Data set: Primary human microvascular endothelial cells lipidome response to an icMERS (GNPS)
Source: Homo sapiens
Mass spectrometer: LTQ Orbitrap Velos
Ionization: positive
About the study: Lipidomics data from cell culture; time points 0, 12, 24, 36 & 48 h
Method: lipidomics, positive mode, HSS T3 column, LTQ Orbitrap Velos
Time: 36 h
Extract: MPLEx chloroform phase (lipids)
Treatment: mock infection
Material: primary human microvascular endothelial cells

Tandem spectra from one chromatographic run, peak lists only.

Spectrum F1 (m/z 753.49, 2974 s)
Big peaks [> 30 %] | 694.5103,693.5089,184.0484
Mid-size peaks [5–30 %] | 735.6587,695.6179,570.4929,569.5475
Small peaks [≤ 5 %] | 736.5139,734.9984,706.6186,647.5269,612.6733,379.4427,185.0286

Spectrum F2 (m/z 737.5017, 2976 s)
Big peaks [> 30 %] | 552.6321
Mid-size peaks [5–30 %] | 720.5995,719.7761,679.5687,678.4816,661.5353,639.5342,625.5921,596.5124,551.6509,540.5998,483.4592,482.4529,311.2387,184.1377
Small peaks [≤ 5 %] | 702.5491,691.6717,563.4344,465.4553,227.2453,185.0429

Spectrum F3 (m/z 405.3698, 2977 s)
Big peaks [> 30 %] | 293.2701
Mid-size peaks [5–30 %] | 387.3933,294.2735

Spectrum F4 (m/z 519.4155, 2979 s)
Big peaks [> 30 %] | 501.5010
Mid-size peaks [5–30 %] | 483.5290,463.4687,461.4559,432.4282
Small peaks [≤ 5 %] | 475.5466,474.4879,473.4170,445.4556,443.2586,393.3891,377.3420,207.1485,165.1754

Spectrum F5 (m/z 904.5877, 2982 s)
Big peaks [> 30 %] | 904.5921,887.7391,886.8334,870.6402,399.3242,309.3541,283.2857
Mid-size peaks [5–30 %] | 895.5106,885.3339,869.8849,846.8538,845.7869,817.3091,801.6604,792.6981,738.5953,666.5098,627.7343,605.5482,551.7060,548.5605,353.2745

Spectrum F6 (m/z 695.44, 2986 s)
Big peaks [> 30 %] | 647.4471,639.3761
Mid-size peaks [5–30 %] | 677.4389,621.3980,583.3488,475.2513,419.2293
Small peaks [≤ 5 %] | 565.3754

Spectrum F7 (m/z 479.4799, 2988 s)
Big peaks [> 30 %] | 461.4819,443.4119,423.2744,193.1710,151.1388,137.1332,125.1061,123.1067,111.1087,109.0815
Mid-size peaks [5–30 %] | 462.4894,435.4863,419.4017,275.2706,235.2080,233.2590,207.1794,191.1902,179.1933,165.1641,153.1355,139.0953

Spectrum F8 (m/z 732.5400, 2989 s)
Big peaks [> 30 %] | 184.0566
Mid-size peaks [5–30 %] | 715.5961,186.0884,185.0518

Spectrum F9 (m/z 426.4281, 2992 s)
Big peaks [> 30 %] | 426.4292,396.4188
Mid-size peaks [5–30 %] | 408.4182,378.4082,366.3731,324.3646,308.3303,114.0908
Small peaks [≤ 5 %] | 384.3841,340.3574,123.1164,104.0701

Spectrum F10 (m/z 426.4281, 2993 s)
Big peaks [> 30 %] | 409.4120,396.4593,366.4166
Mid-size peaks [5–30 %] | 391.4456,380.4165
Small peaks [≤ 5 %] | 370.3587,338.2926

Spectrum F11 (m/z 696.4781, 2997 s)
Big peaks [> 30 %] | 641.3860,585.3239,584.3195,537.2985,529.2605,528.2565,364.1744,184.0731
Mid-size peaks [5–30 %] | 649.4296,624.3876,593.3604,567.3153,511.2543,482.2448,481.2406,473.1995,421.2406,420.2360,384.4215,365.1785,363.1709,221.1517

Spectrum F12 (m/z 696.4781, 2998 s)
Big peaks [> 30 %] | 680.4862
Mid-size peaks [5–30 %] | 679.6678,649.4808,641.4241,640.5110
Small peaks [≤ 5 %] | 585.3408

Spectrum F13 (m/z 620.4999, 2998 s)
Big peaks [> 30 %] | 620.5001,104.1065
Mid-size peaks [5–30 %] | 184.0730
Small peaks [≤ 5 %] | 124.9995

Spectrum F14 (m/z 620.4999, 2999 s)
Big peaks [> 30 %] | 602.5770,565.4542,308.2003
Mid-size peaks [5–30 %] | 609.1992,603.6051,585.5885,584.6548,564.5083,561.7012,543.5868
Small peaks [≤ 5 %] | 575.5151,574.6574,563.6304,562.6036,508.4521,356.4123,336.3488,227.8486,184.1001

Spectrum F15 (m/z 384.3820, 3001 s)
Big peaks [> 30 %] | 384.3843
Mid-size peaks [5–30 %] | 354.3724,328.0805,212.2369
Small peaks [≤ 5 %] | 366.3745,328.3203,327.0772,326.3777,298.3089

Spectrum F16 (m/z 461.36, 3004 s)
Big peaks [> 30 %] | 303.1834,289.0698,155.1082,141.1159,99.0679
Mid-size peaks [5–30 %] | 445.1694,443.5340,321.2168,307.1634,148.9502,113.1553,85.1063,83.0898

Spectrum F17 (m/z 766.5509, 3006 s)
Big peaks [> 30 %] | 679.4571,625.5057
Mid-size peaks [5–30 %] | 749.4835,748.6207,720.6517,647.4141,581.5037,580.5309,496.3793,403.3082,375.2930,184.1049
Small peaks [≤ 5 %] | 747.7656,708.6940,680.4674,668.5448,579.5343

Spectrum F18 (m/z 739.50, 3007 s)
Big peaks [> 30 %] | 722.3810
Mid-size peaks [5–30 %] | 721.5098,648.4594,598.5140
Small peaks [≤ 5 %] | 365.3148

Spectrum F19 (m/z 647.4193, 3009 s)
Big peaks [> 30 %] | 591.3988
Mid-size peaks [5–30 %] | 535.3123,479.2737
Small peaks [≤ 5 %] | 629.6458

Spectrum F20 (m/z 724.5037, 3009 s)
Big peaks [> 30 %] | 623.3845,567.3220,511.2594
Mid-size peaks [5–30 %] | 679.4464,661.4364,607.3909,605.3734,551.3271,549.3112,495.2645
Small peaks [≤ 5 %] | 633.4044,439.2016

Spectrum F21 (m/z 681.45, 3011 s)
Big peaks [> 30 %] | 663.4950,625.4655
Mid-size peaks [5–30 %] | 624.5167,609.4651,607.4653,569.3755

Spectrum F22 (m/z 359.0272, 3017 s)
Big peaks [> 30 %] | 300.3331,265.0281,218.7843,191.1790,163.7927,163.1465,149.1316,143.9458,135.1166,123.1162,121.1009,109.1009

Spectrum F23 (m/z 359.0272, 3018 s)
Big peaks [> 30 %] | 341.2573,303.1398,205.1720,149.1828
Mid-size peaks [5–30 %] | 342.3268,323.3568,317.2758,302.0617,275.3447,271.2673,263.2829,251.2175,247.2701,245.2477,233.2730,231.1290,135.1459,123.0984,121.1189,113.1019,109.0753,96.9056

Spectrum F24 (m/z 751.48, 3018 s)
Big peaks [> 30 %] | 647.4202,184.0729
Mid-size peaks [5–30 %] | 185.0764

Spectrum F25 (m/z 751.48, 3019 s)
Big peaks [> 30 %] | 705.4088
Mid-size peaks [5–30 %] | 647.4198,184.0033
Small peaks [≤ 5 %] | 733.4989

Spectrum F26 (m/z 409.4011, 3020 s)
Big peaks [> 30 %] | 391.3914,163.1477,151.1477,149.1318,137.1321,125.1320,123.1164,121.1009,111.1165,109.1007,97.1006,95.0849
Mid-size peaks [5–30 %] | 367.2259,366.4083,177.1637,167.1436,165.1643,139.1116,135.1161,125.0955,111.0796,99.0802

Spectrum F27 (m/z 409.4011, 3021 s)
Big peaks [> 30 %] | 391.4262
Mid-size peaks [5–30 %] | 392.4501,367.3604,353.3918,339.3358,325.2954,297.3029,283.2341,269.3123,227.1160
Small peaks [≤ 5 %] | 377.3597,351.4249,255.2695,213.2282,139.1045,137.1089

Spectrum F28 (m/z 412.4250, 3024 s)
Big peaks [> 30 %] | 394.4362
Mid-size peaks [5–30 %] | 395.4222,370.3675,356.3369,338.3776,301.2975,300.3415
Small peaks [≤ 5 %] | 352.3906,351.3918

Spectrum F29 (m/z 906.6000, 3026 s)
Big peaks [> 30 %] | 309.3656
Mid-size peaks [5–30 %] | 888.7837,884.4554,877.2457,875.2775,871.5948,859.5908,853.6058,846.6358,845.5540,830.8207,812.6946,797.9464,778.1855,765.6189,695.6230,677.5673,564.5121,515.4444,430.0997,429.2073,310.3516

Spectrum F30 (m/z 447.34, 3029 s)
Big peaks [> 30 %] | 343.0147,149.0230
Mid-size peaks [5–30 %] | 431.0864,361.0251,342.0153,341.0141,149.0597,149.0449
Small peaks [≤ 5 %] | 429.3725,360.0287,359.0269,167.0326

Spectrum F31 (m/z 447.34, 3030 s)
Big peaks [> 30 %] | 431.1090,289.1642,141.1118
Mid-size peaks [5–30 %] | 429.6925,307.1972,149.0450,85.1222
Small peaks [≤ 5 %] | 287.8624

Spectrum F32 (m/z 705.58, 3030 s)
Big peaks [> 30 %] | 184.0730
Mid-size peaks [5–30 %] | 186.0771,185.0764
Small peaks [≤ 5 %] | 124.9995

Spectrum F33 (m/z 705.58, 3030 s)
Big peaks [> 30 %] | 184.0444
Mid-size peaks [5–30 %] | 687.6104,186.0709,185.0461

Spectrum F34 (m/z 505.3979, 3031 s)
Big peaks [> 30 %] | 487.4391,449.0615,137.1323,135.0018,123.1164,109.1012,95.0848,94.8791
Mid-size peaks [5–30 %] | 438.0879,411.8221,111.1163

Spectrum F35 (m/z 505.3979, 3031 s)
Big peaks [> 30 %] | 487.5406
Mid-size peaks [5–30 %] | 469.5333,449.4787,447.4098
Small peaks [≤ 5 %] | 486.9140,477.4904,459.4732,219.1803,207.2268,151.1340

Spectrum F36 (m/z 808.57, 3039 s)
Big peaks [> 30 %] | 184.0320
Mid-size peaks [5–30 %] | 666.4805,650.4653,649.5092,621.4693,185.0753
Small peaks [≤ 5 %] | 762.7233,537.4109,186.0255

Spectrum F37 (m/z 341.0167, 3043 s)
Big peaks [> 30 %] | 341.0170
Mid-size peaks [5–30 %] | 324.9858
Small peaks [≤ 5 %] | 326.9655

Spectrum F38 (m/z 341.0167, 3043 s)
Big peaks [> 30 %] | 326.0467,324.9526
Mid-size peaks [5–30 %] | 327.0367,323.3946,267.2787,123.1290
Small peaks [≤ 5 %] | 184.1454,97.1220

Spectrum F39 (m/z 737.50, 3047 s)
Big peaks [> 30 %] | 184.0729
Mid-size peaks [5–30 %] | 735.5428,661.4291,552.5038,518.3906,185.0761
Small peaks [≤ 5 %] | 652.4315,481.9877,480.1064,452.4663,380.4103,144.8149

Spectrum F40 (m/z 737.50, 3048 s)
Big peaks [> 30 %] | 679.4920,552.5079
Mid-size peaks [5–30 %] | 720.6873,719.7839,719.0791,701.6205,681.3793,647.5038,625.6276,596.4069,551.6028,185.0926,184.1237
Small peaks [≤ 5 %] | 691.4896,680.1251,678.5140,645.8152,643.6904,639.4607,527.3469,482.3491,355.4400

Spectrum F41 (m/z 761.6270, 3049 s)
Big peaks [> 30 %] | 576.5663,184.0376
Mid-size peaks [5–30 %] | 744.7604,743.8107,703.5867,702.5462,621.6061,577.6452,523.4747,483.3102,283.3140,185.1455
Small peaks [≤ 5 %] | 726.6220,701.6202,649.4652,620.6318,575.5897

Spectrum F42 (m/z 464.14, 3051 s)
Big peaks [> 30 %] | 431.0860,361.0257,351.3212,343.0147
Mid-size peaks [5–30 %] | 461.4969,445.2995,360.0161,342.0174,341.0169,322.1747,312.9584,271.7965,222.8314,194.1270,149.0449,147.0665

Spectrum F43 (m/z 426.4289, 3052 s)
Big peaks [> 30 %] | 426.4291,408.4189,396.4189,384.3831
Mid-size peaks [5–30 %] | 378.4077,146.0813,116.0701
Small peaks [≤ 5 %] | 356.3778,116.1066

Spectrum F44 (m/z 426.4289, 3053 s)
Big peaks [> 30 %] | 409.3781,408.4507,396.4489
Mid-size peaks [5–30 %] | 384.4197,380.2156
Small peaks [≤ 5 %] | 391.4133,378.4507,370.3279

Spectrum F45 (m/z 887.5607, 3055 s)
Big peaks [> 30 %] | 704.6208,627.5331
Mid-size peaks [5–30 %] | 869.5921,756.5784,703.6619,702.7392
Small peaks [≤ 5 %] | 870.8305,583.2945,367.1881,343.2204,341.3765,297.2839

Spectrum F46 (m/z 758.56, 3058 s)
Big peaks [> 30 %] | 185.0446,184.0511
Mid-size peaks [5–30 %] | 186.0335

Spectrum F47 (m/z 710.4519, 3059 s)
Big peaks [> 30 %] | 186.0772,185.0764,184.0729
Mid-size peaks [5–30 %] | 187.0812

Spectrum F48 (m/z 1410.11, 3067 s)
Big peaks [> 30 %] | 890.6094,889.7238,707.5726,706.6368,704.6459,703.6559
Mid-size peaks [5–30 %] | 889.0050,720.5706,705.8304
Small peaks [≤ 5 %] | 887.8502,721.6116,717.6414

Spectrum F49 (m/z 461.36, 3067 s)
Big peaks [> 30 %] | 445.0860,303.1116,289.1169
Mid-size peaks [5–30 %] | 443.3081,321.2244,307.2047,195.0702,155.1969,149.0677,141.0942,99.0092

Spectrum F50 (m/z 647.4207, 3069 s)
Big peaks [> 30 %] | 647.4210,591.3589,535.2961
Small peaks [≤ 5 %] | 479.2339

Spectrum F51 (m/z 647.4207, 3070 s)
Big peaks [> 30 %] | 591.3749
Mid-size peaks [5–30 %] | 535.3259

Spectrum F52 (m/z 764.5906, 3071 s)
Big peaks [> 30 %] | 706.6456,623.5582,579.6035,184.0863
Mid-size peaks [5–30 %] | 578.6437,577.6741
Small peaks [≤ 5 %] | 746.6529

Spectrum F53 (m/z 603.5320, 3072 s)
Big peaks [> 30 %] | 149.1320,135.1165,121.1007,109.1007,107.0851,97.1006,95.0850,93.0694
Mid-size peaks [5–30 %] | 603.5356,265.2516,247.2415,165.1635,163.1476,153.1266,151.1476,137.1322,123.1164,111.1164,111.0801
Small peaks [≤ 5 %] | 177.1634,139.1115,97.0642

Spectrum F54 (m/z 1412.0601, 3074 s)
Big peaks [> 30 %] | 706.6667
Mid-size peaks [5–30 %] | 891.7328,890.7416,889.7023,720.6664,708.6018,707.5891,705.9508,704.7491,703.7585
Small peaks [≤ 5 %] | 892.7136

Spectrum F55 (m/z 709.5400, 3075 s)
Big peaks [> 30 %] | 185.0764,184.0729
Mid-size peaks [5–30 %] | 186.0772
Small peaks [≤ 5 %] | 187.0808

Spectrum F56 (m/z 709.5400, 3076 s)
Big peaks [> 30 %] | 186.0296,185.0348,184.0728
Small peaks [≤ 5 %] | 187.0486

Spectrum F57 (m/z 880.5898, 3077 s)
Big peaks [> 30 %] | 862.7529,845.8877,844.9500,821.6723,309.2972,283.2526,184.1617
Mid-size peaks [5–30 %] | 863.8126,850.2678,832.3465,822.6430,820.6893,786.8490,767.0965,697.5617,695.9692,667.8853,603.6597,596.6303,581.8112,404.2381,311.2136

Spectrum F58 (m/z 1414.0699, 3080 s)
Big peaks [> 30 %] | 707.5975,706.6664
Mid-size peaks [5–30 %] | 890.6753,889.6743,721.6066,720.6052,708.5446
Small peaks [≤ 5 %] | 1354.1377,891.6705,722.6430

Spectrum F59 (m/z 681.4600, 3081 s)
Big peaks [> 30 %] | 663.4431,607.3801,551.3177
Mid-size peaks [5–30 %] | 606.3777,553.3341,550.3151
Small peaks [≤ 5 %] | 625.3735,609.3949,497.2690,495.2567,281.2469

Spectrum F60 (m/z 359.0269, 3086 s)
Big peaks [> 30 %] | 342.3039,341.2052,302.2122,275.0897,191.1117,109.1069
Mid-size peaks [5–30 %] | 349.7519,331.3894,324.2205,323.1890,317.2687,301.2892,298.1925,295.3485,282.8754,257.3190,250.3110,247.2938,240.2499,215.1203,179.2022,123.0366
